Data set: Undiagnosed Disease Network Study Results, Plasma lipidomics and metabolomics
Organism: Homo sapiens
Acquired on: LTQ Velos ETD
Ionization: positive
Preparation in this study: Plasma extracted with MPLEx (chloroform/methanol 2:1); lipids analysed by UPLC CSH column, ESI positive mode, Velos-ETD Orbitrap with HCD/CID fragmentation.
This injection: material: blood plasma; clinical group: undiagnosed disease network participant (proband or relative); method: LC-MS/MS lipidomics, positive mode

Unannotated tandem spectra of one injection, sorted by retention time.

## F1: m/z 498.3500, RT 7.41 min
<pre>
* 104.1180/3%
* 105.0437/2%
* 184.0283/41%
* 185.0488/21%
* 186.0597/15%
* 437.1805/2%
* 478.3370/3%
* 479.4668/5%
* 480.3258/100%
* 481.3974/4%
</pre>

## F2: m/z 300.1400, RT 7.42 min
<pre>
* 96.1224/4%
* 154.1760/8%
* 156.1025/6%
* 166.0787/12%
* 168.0095/15%
* 182.2059/7%
* 193.2014/18%
* 205.1709/9%
* 207.2451/8%
* 219.2001/5%
* 225.9301/6%
* 234.0855/6%
* 239.9628/16%
* 241.0749/27%
* 244.9997/18%
* 253.1300/7%
* 257.0652/5%
* 265.3044/10%
* 268.9247/10%
* 282.1991/83%
* 283.2046/100%
* 283.9617/31%
</pre>

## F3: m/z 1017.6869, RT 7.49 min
<pre>
* 104.1069/16%
* 124.9999/3%
* 184.0734/100%
* 185.0770/4%
* 478.3303/5%
* 496.3407/27%
* 497.3434/6%
* 522.3564/7%
</pre>

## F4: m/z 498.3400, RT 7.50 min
<pre>
* 104.1068/44%
* 105.1101/14%
* 184.0733/100%
* 185.0769/37%
* 186.0777/28%
* 315.2801/2%
* 480.3354/11%
* 498.3456/33%
</pre>

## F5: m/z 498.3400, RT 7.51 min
<pre>
* 104.0829/8%
* 105.0820/4%
* 183.9731/30%
* 184.9631/12%
* 185.9708/6%
* 478.2672/5%
* 479.2733/56%
* 480.2385/100%
</pre>

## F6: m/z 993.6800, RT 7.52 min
<pre>
* 104.1069/60%
* 105.1102/11%
* 124.9998/3%
* 184.0735/100%
* 185.0770/19%
* 186.0778/7%
* 258.1104/3%
* 478.3304/7%
* 479.3332/11%
* 480.3357/7%
* 496.3408/41%
* 497.3438/62%
* 498.3459/42%
</pre>

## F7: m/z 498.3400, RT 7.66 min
<pre>
* 104.1068/45%
* 105.1101/16%
* 184.0734/100%
* 185.0770/41%
* 186.0777/32%
* 315.2802/3%
* 480.3354/11%
* 498.3455/36%
</pre>

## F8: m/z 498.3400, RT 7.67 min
<pre>
* 104.0511/6%
* 105.0552/3%
* 184.0494/21%
* 185.0478/9%
* 186.0448/5%
* 478.3377/5%
* 479.3539/24%
* 480.3335/100%
</pre>

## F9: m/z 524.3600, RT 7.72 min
<pre>
* 184.0396/25%
* 185.0585/10%
* 186.0782/5%
* 504.3268/3%
* 505.3694/26%
* 506.3362/100%
</pre>

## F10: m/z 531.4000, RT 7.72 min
<pre>
* 104.1068/47%
* 105.1101/15%
* 184.0733/100%
* 185.0769/40%
* 186.0777/28%
* 348.3391/3%
* 513.3948/14%
* 531.4058/35%
</pre>

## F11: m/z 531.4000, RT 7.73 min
<pre>
* 184.0278/22%
* 185.0166/9%
* 185.9898/6%
* 511.3604/4%
* 512.3917/25%
* 513.3698/100%
</pre>

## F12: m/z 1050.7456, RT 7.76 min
<pre>
* 104.1069/61%
* 124.9999/3%
* 184.0734/100%
* 258.1103/3%
* 504.3457/10%
* 511.3891/10%
* 522.3561/59%
* 529.3995/60%
</pre>

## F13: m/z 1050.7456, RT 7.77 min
<pre>
* 504.2739/15%
* 511.4070/18%
* 522.2991/100%
* 523.3214/2%
* 528.6601/5%
* 529.3459/97%
* 536.2918/7%
* 543.3814/6%
* 625.3640/25%
* 632.4401/23%
* 991.7109/2%
</pre>

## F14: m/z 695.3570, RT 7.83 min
<pre>
* 183.9976/100%
* 185.1421/8%
* 351.0938/8%
* 355.0884/11%
* 367.1846/8%
* 505.4572/5%
* 522.9587/4%
* 525.4633/5%
* 545.6119/6%
* 557.4485/5%
* 566.4177/7%
* 605.0870/6%
* 619.2112/5%
* 625.2546/5%
* 628.8287/10%
* 635.5013/4%
* 656.8372/18%
* 658.8519/15%
* 661.3907/12%
* 677.5380/25%
* 686.6052/15%
* 695.3610/14%
</pre>

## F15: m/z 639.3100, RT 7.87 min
<pre>
* 337.0240/3%
* 338.0279/3%
* 393.0867/4%
* 394.0899/8%
* 395.0916/7%
* 471.1240/2%
* 526.1843/12%
* 527.1863/27%
* 582.2460/22%
* 583.2488/100%
* 639.3123/17%
</pre>

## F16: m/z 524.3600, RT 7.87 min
<pre>
* 184.0349/21%
* 185.0372/9%
* 186.0536/4%
* 239.0485/3%
* 413.0492/2%
* 469.0848/81%
* 504.3489/4%
* 505.3821/30%
* 506.3385/100%
</pre>

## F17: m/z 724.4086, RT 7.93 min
<pre>
* 392.2298/17%
* 397.0521/14%
* 454.2601/11%
* 489.3167/7%
* 491.2457/16%
* 600.2833/10%
* 618.2904/14%
* 619.4998/19%
* 620.3682/11%
* 621.1646/17%
* 622.5811/19%
* 637.4620/84%
* 638.2840/100%
* 659.2338/28%
* 663.6039/11%
* 664.4833/7%
* 668.2257/7%
* 675.4540/19%
* 688.4148/23%
* 690.5181/16%
* 692.4996/10%
* 707.2249/26%
</pre>

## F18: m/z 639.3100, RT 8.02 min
<pre>
* 337.0240/2%
* 338.0273/3%
* 393.0869/4%
* 394.0899/7%
* 395.0916/7%
* 471.1233/2%
* 525.1708/2%
* 526.1840/12%
* 527.1862/27%
* 582.2459/22%
* 583.2486/100%
* 639.3118/19%
</pre>

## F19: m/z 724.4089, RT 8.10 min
<pre>
* 184.0699/19%
* 399.2043/14%
* 472.1699/21%
* 482.3939/23%
* 551.5972/14%
* 588.2976/69%
* 608.6284/19%
* 621.0962/18%
* 639.3858/35%
* 647.3991/13%
* 664.3676/28%
* 665.3606/25%
* 666.2496/40%
* 674.5597/46%
* 675.3963/82%
* 688.2648/38%
* 689.2780/14%
* 690.4156/64%
* 692.4426/43%
* 705.4210/14%
* 706.2932/100%
* 707.3161/79%
</pre>

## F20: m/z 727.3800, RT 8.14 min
<pre>
* 369.1820/12%
* 469.0998/2%
* 557.2047/4%
* 613.2681/44%
* 669.3311/100%
* 727.3856/27%
</pre>

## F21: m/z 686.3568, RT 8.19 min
<pre>
* 92.0684/12%
* 162.1106/13%
* 182.8213/17%
* 184.0730/100%
* 187.8215/18%
* 249.7477/15%
* 291.2496/17%
* 323.0795/16%
* 359.8552/14%
* 386.2076/57%
* 401.2079/40%
* 448.6577/16%
* 558.4919/15%
</pre>

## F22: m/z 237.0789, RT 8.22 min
<pre>
* 82.9781/13%
* 104.0488/24%
* 105.0211/7%
* 122.0937/5%
* 131.1079/2%
* 138.8973/10%
* 172.1341/6%
* 177.0665/5%
* 177.8750/5%
* 179.1892/17%
* 195.0195/4%
* 196.1006/3%
* 201.1330/8%
* 207.1903/7%
* 208.0996/9%
* 217.0151/7%
* 219.2631/100%
* 219.9202/7%
* 222.9213/2%
* 233.0005/2%
</pre>

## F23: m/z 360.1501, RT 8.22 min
<pre>
* 121.0501/3%
* 132.1761/27%
* 157.0125/11%
* 167.0747/12%
* 211.2009/10%
* 215.0102/11%
* 268.2190/14%
* 283.2860/28%
* 289.2218/6%
* 290.2357/21%
* 299.9294/56%
* 301.2126/20%
* 310.1041/18%
* 311.0954/50%
* 341.1879/21%
* 343.1563/100%
* 344.2784/12%
</pre>

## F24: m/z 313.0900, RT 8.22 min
<pre>
* 91.0383/5%
* 107.0523/21%
* 108.0509/3%
* 109.0491/5%
* 163.0603/3%
* 207.0323/28%
* 208.0326/24%
* 209.0288/37%
* 210.0118/6%
* 211.0082/7%
* 223.0276/29%
* 224.0277/29%
* 225.0421/70%
* 226.0435/75%
* 227.0064/4%
* 227.0396/100%
* 228.0227/3%
* 229.0193/4%
* 241.0379/35%
* 242.0383/45%
* 243.0345/57%
</pre>

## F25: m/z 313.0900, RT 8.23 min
<pre>
* 89.0621/12%
* 89.9698/4%
* 91.0933/2%
* 164.8945/4%
* 206.9987/21%
* 207.9450/22%
* 208.9468/68%
* 209.8891/3%
* 211.0667/6%
* 223.0408/38%
* 223.9863/50%
* 224.9669/100%
* 225.9934/11%
* 226.9984/21%
* 234.1825/2%
* 240.9082/10%
* 242.0414/12%
* 243.0794/24%
* 280.0664/3%
* 281.3438/6%
* 295.2826/3%
</pre>

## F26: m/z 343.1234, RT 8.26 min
<pre>
* 138.1727/14%
* 151.1120/37%
* 183.1006/29%
* 195.0602/45%
* 197.1356/14%
* 212.8447/30%
* 217.1882/18%
* 225.0774/35%
* 240.1985/51%
* 241.0732/13%
* 243.2670/38%
* 249.7418/14%
* 282.3213/100%
* 283.2816/16%
* 285.1940/56%
* 297.0861/14%
* 299.8643/33%
* 301.2369/86%
* 302.2458/28%
* 311.2610/17%
* 314.6588/49%
* 325.3306/81%
</pre>

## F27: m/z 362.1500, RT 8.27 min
<pre>
* 86.1068/5%
* 99.0212/4%
* 101.1325/8%
* 113.0842/21%
* 124.1132/11%
* 186.0444/11%
* 187.0022/7%
* 188.1500/4%
* 194.0229/7%
* 196.9267/8%
* 211.1797/9%
* 228.9248/11%
* 232.0982/4%
* 238.1966/9%
* 271.3166/9%
* 274.1931/4%
* 287.1520/6%
* 295.2799/3%
* 313.2397/42%
* 316.3457/33%
* 318.7449/6%
* 345.1259/100%
</pre>

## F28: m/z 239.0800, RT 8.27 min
<pre>
* 83.0890/6%
* 91.0888/12%
* 101.9700/7%
* 123.0875/9%
* 127.0875/12%
* 133.0360/24%
* 141.1392/7%
* 148.9142/14%
* 169.1281/3%
* 177.0245/17%
* 178.8801/7%
* 197.1090/26%
* 203.0862/9%
* 204.2204/3%
* 209.0578/5%
* 210.1917/4%
* 211.1583/9%
* 221.0939/100%
</pre>

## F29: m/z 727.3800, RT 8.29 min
<pre>
* 116.0466/4%
* 170.1163/4%
* 351.0648/4%
* 369.1850/8%
* 454.2090/5%
* 613.2676/30%
* 669.3322/100%
* 727.3864/46%
</pre>

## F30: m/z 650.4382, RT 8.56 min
<pre>
* 183.9974/100%
* 530.2415/6%
* 592.3187/2%
* 632.4010/3%
* 633.5448/2%
</pre>

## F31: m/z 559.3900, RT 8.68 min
<pre>
* 95.9008/66%
* 108.1277/60%
* 119.1091/74%
* 193.8394/70%
* 201.8010/66%
* 202.8267/75%
* 215.1299/67%
* 242.9354/64%
* 305.8697/67%
* 311.7684/78%
* 500.2757/100%
* 522.1306/64%
* 541.4572/89%
* 547.8904/67%
</pre>

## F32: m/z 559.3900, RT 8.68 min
<pre>
* 311.0529/7%
* 319.3132/7%
* 369.1159/9%
* 371.1932/8%
* 411.3499/9%
* 417.3199/11%
* 429.2073/13%
* 441.1799/7%
* 443.0802/10%
* 447.2661/11%
* 453.3552/9%
* 461.2248/8%
* 463.3275/6%
* 485.1690/6%
* 499.2522/12%
* 500.2967/7%
* 522.4650/8%
* 523.3917/31%
* 524.2083/9%
* 540.3630/24%
* 541.3909/100%
* 542.3975/15%
</pre>

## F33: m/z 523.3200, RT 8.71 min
<pre>
* 104.1069/2%
* 184.0735/5%
* 365.2667/11%
* 381.3003/4%
* 403.2823/6%
* 463.3031/61%
* 523.3237/100%
</pre>

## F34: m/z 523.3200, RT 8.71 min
<pre>
* 184.0206/2%
* 365.2261/27%
* 403.3171/3%
* 463.2659/100%
* 504.3077/2%
* 505.4027/10%
</pre>

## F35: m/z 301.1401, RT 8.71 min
<pre>
* 106.0651/1%
* 240.2324/3%
* 301.1438/100%
</pre>

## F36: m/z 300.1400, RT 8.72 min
<pre>
* 81.1104/6%
* 88.0309/6%
* 97.1058/13%
* 111.0845/9%
* 114.1521/33%
* 121.1180/14%
* 126.9927/19%
* 135.8437/13%
* 167.9080/19%
* 210.1736/39%
* 215.1336/9%
* 216.2680/7%
* 225.0577/20%
* 235.1837/11%
* 236.8928/14%
* 242.2031/25%
* 244.2726/28%
* 265.0175/31%
* 268.3068/43%
* 282.3442/100%
* 283.1684/71%
* 283.8262/8%
</pre>

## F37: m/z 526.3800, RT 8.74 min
<pre>
* 104.1069/5%
* 184.0734/100%
* 185.0770/38%
* 186.0778/29%
* 466.3098/2%
* 470.1203/2%
* 508.3672/4%
* 526.3795/6%
</pre>

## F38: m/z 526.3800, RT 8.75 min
<pre>
* 183.9810/75%
* 185.0026/32%
* 186.0001/21%
* 465.2527/2%
* 506.3441/5%
* 507.3961/11%
* 508.3081/100%
* 509.2814/7%
</pre>

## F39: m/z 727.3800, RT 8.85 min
<pre>
* 184.1358/17%
* 237.2487/9%
* 327.3398/18%
* 382.2625/10%
* 478.2170/12%
* 541.2965/10%
* 547.3839/12%
* 591.3777/14%
* 639.3939/15%
* 641.3018/17%
* 642.3155/27%
* 645.2711/11%
* 664.3743/14%
* 666.5058/27%
* 667.4346/28%
* 669.3651/100%
* 683.3358/15%
* 691.3567/12%
* 700.3748/12%
* 708.5735/13%
* 709.4664/36%
* 719.2680/10%
</pre>

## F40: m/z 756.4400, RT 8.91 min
<pre>
* 183.9935/4%
* 611.4376/4%
* 613.3441/15%
* 626.2516/8%
* 635.3078/4%
* 661.4297/8%
* 662.4097/4%
* 669.2499/100%
* 670.1688/7%
* 671.2880/27%
* 680.4256/6%
* 696.6109/14%
* 697.4981/8%
* 698.3665/9%
* 699.3055/3%
* 713.5493/10%
* 720.3237/5%
* 721.2708/5%
* 737.5641/7%
* 738.5999/12%
* 739.6158/7%
* 747.7712/5%
</pre>

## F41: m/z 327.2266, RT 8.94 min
<pre>
* 123.0264/15%
* 125.1149/7%
* 133.0312/20%
* 136.9810/20%
* 139.1142/12%
* 164.1878/8%
* 165.0083/9%
* 181.0568/15%
* 183.0570/8%
* 195.0915/13%
* 197.0638/39%
* 239.0802/23%
* 245.1050/8%
* 250.8519/34%
* 253.1396/23%
* 267.0596/41%
* 269.0193/15%
* 281.1946/19%
* 285.1487/19%
* 290.9900/7%
* 303.3267/9%
* 309.0898/100%
</pre>

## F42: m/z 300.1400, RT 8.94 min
<pre>
* 91.0885/2%
* 105.9813/4%
* 152.0398/4%
* 159.0011/3%
* 167.1300/5%
* 180.0944/7%
* 186.1552/3%
* 201.0844/3%
* 208.2156/6%
* 226.1507/11%
* 237.0755/12%
* 240.1554/5%
* 254.2138/10%
* 257.2128/4%
* 259.0326/4%
* 269.1509/5%
* 272.2606/20%
* 280.8398/5%
* 282.3143/40%
* 283.2424/100%
* 283.9319/4%
* 294.1035/4%
</pre>

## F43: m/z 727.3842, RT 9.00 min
<pre>
* 183.9683/26%
* 327.3726/21%
* 409.7647/16%
* 444.3569/16%
* 445.2448/15%
* 465.1299/13%
* 527.0531/14%
* 547.4944/41%
* 597.2085/13%
* 603.6207/14%
* 624.1576/15%
* 630.9872/15%
* 642.5161/20%
* 653.5706/26%
* 667.4442/49%
* 668.3840/85%
* 669.3463/100%
* 698.5780/17%
* 708.7595/31%
* 709.4388/40%
* 710.4410/47%
* 727.3940/86%
</pre>

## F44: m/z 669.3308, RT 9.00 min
<pre>
* 181.0261/16%
* 189.0316/2%
* 195.0417/3%
* 227.0474/2%
* 245.0937/7%
* 283.1094/11%
* 313.1199/27%
* 339.1718/3%
* 353.1888/2%
* 369.1826/100%
* 383.1966/3%
* 501.1436/4%
* 557.2062/51%
* 613.2687/95%
* 669.3287/43%
</pre>

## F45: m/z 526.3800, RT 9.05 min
<pre>
* 104.1068/42%
* 105.1102/13%
* 184.0733/100%
* 185.0770/38%
* 186.0777/25%
* 343.3123/3%
* 507.3653/2%
* 508.3669/13%
* 526.3771/31%
</pre>

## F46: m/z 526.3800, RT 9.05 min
<pre>
* 184.0144/22%
* 185.0502/9%
* 186.0426/6%
* 506.3802/4%
* 507.3643/27%
* 508.3474/100%
</pre>

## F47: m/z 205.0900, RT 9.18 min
<pre>
* 104.0712/5%
* 105.0750/4%
* 112.0057/4%
* 135.1155/5%
* 205.0863/100%
</pre>

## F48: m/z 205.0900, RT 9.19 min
<pre>
* 104.1218/17%
* 105.0746/7%
* 107.0475/3%
* 143.0274/2%
* 144.9743/2%
* 148.9570/100%
* 159.1371/5%
* 160.0984/3%
* 161.0210/3%
* 163.1455/8%
* 177.1758/16%
* 187.1416/18%
* 188.1607/4%
</pre>

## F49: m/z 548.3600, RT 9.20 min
<pre>
* 104.1068/39%
* 105.1102/13%
* 146.9818/3%
* 488.2832/23%
* 489.2855/100%
* 548.3588/33%
</pre>

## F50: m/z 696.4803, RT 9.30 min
<pre>
* 309.2701/6%
* 526.2589/3%
* 611.1223/14%
* 637.3399/6%
* 638.3201/23%
* 663.3372/2%
* 664.4042/100%
* 678.4030/3%
* 679.4048/15%
</pre>

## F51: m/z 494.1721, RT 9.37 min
<pre>
* 239.0282/6%
* 280.2813/3%
* 295.1903/8%
* 325.2634/7%
* 327.1827/5%
* 365.9944/3%
* 393.0264/4%
* 406.3121/8%
* 431.1247/4%
* 434.2770/8%
* 435.2394/9%
* 436.1879/5%
* 439.3306/5%
* 445.2793/8%
* 459.4910/3%
* 473.7030/4%
* 475.4415/30%
* 476.3724/100%
* 477.3982/14%
* 482.9713/7%
* 485.2707/19%
* 485.8780/8%
</pre>

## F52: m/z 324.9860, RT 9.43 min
<pre>
* 125.0693/5%
* 136.9636/5%
* 177.1664/6%
* 183.0386/5%
* 191.1601/6%
* 207.1039/5%
* 209.0704/11%
* 223.1404/7%
* 237.2596/8%
* 251.1337/9%
* 263.2457/4%
* 264.2629/5%
* 265.3080/16%
* 266.1875/9%
* 267.2090/19%
* 279.1935/21%
* 283.1077/10%
* 289.3185/14%
* 293.2179/11%
* 306.3260/21%
* 307.2503/100%
* 308.3468/7%
</pre>

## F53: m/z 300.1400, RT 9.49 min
<pre>
* 89.9996/7%
* 136.9779/4%
* 147.9628/3%
* 152.1275/4%
* 163.9974/7%
* 201.0825/10%
* 211.1101/6%
* 213.1358/3%
* 223.0799/7%
* 237.1498/6%
* 239.9449/15%
* 240.9819/15%
* 242.8375/7%
* 254.1526/13%
* 255.9917/3%
* 258.1424/4%
* 258.9339/7%
* 264.1294/3%
* 265.1881/22%
* 268.1732/4%
* 282.1362/18%
* 283.0620/100%
</pre>

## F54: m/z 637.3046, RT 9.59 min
<pre>
* 306.8767/8%
* 336.9837/32%
* 363.0520/6%
* 371.1473/4%
* 393.0281/100%
* 413.0664/12%
* 449.1471/9%
* 469.1203/23%
* 525.0772/27%
* 552.2281/2%
* 581.1711/98%
* 628.9909/3%
</pre>

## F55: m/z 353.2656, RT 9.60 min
<pre>
* 109.0691/33%
* 111.1145/14%
* 123.0379/27%
* 137.0546/23%
* 151.1721/18%
* 165.0861/34%
* 171.0964/17%
* 172.0766/15%
* 179.1781/16%
* 191.1708/32%
* 193.2324/28%
* 207.1785/14%
* 220.8106/20%
* 230.1091/72%
* 233.2341/35%
* 265.1445/16%
* 273.1674/26%
* 293.1225/21%
* 295.2790/19%
* 307.2058/21%
* 317.2871/37%
* 335.1903/100%
</pre>

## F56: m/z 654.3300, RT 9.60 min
<pre>
* 99.0260/3%
* 329.0972/9%
* 330.1000/8%
* 353.0020/2%
* 393.0873/2%
* 409.0634/9%
* 410.0662/8%
* 486.0971/3%
* 541.1573/13%
* 542.1609/42%
* 597.2195/14%
* 598.2235/100%
* 637.3060/33%
</pre>

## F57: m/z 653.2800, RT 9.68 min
<pre>
* 329.0972/8%
* 385.1597/4%
* 409.0636/7%
* 541.1574/32%
* 597.2202/100%
* 653.2831/81%
</pre>

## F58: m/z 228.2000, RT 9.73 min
<pre>
* 95.1011/2%
* 97.0340/3%
* 109.0447/2%
* 175.0575/35%
* 193.0523/85%
* 210.1797/15%
* 211.0757/100%
</pre>

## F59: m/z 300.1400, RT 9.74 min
<pre>
* 108.0880/5%
* 114.1538/5%
* 120.0893/15%
* 121.8354/3%
* 125.0990/9%
* 126.0110/3%
* 135.0883/7%
* 156.1353/4%
* 164.8623/9%
* 168.1652/3%
* 182.9466/4%
* 184.9962/6%
* 193.1877/9%
* 199.1573/4%
* 204.1234/4%
* 213.1041/7%
* 240.0085/9%
* 241.0224/18%
* 253.2738/6%
* 272.2224/10%
* 282.2112/62%
* 283.1968/100%
</pre>

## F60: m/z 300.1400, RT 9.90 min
<pre>
* 109.1275/3%
* 110.0493/6%
* 114.1060/6%
* 139.0736/8%
* 164.9034/6%
* 167.9778/13%
* 193.7758/4%
* 209.1707/5%
* 212.2599/7%
* 224.0692/8%
* 228.1778/3%
* 236.1501/5%
* 237.0173/9%
* 239.2577/3%
* 239.9164/5%
* 240.8523/6%
* 245.0851/5%
* 259.0665/5%
* 272.2473/5%
* 282.2257/50%
* 283.1903/100%
* 283.8266/3%
</pre>

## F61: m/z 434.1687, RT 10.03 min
<pre>
* 237.0935/28%
* 385.0963/100%
* 416.9565/22%
</pre>

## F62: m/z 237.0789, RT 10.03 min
<pre>
* 74.0761/8%
* 89.0084/13%
* 104.0725/100%
* 105.0936/12%
* 120.0885/5%
* 123.0035/16%
* 153.0038/10%
* 191.2432/17%
* 195.1347/8%
* 205.0809/5%
* 218.2357/7%
* 219.1896/47%
* 220.2575/4%
</pre>

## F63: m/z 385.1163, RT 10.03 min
<pre>
* 147.0658/3%
* 149.0450/11%
* 163.0606/100%
* 181.0712/19%
* 237.0796/5%
* 281.0514/26%
* 297.0461/4%
* 299.0620/17%
* 385.1172/4%
</pre>
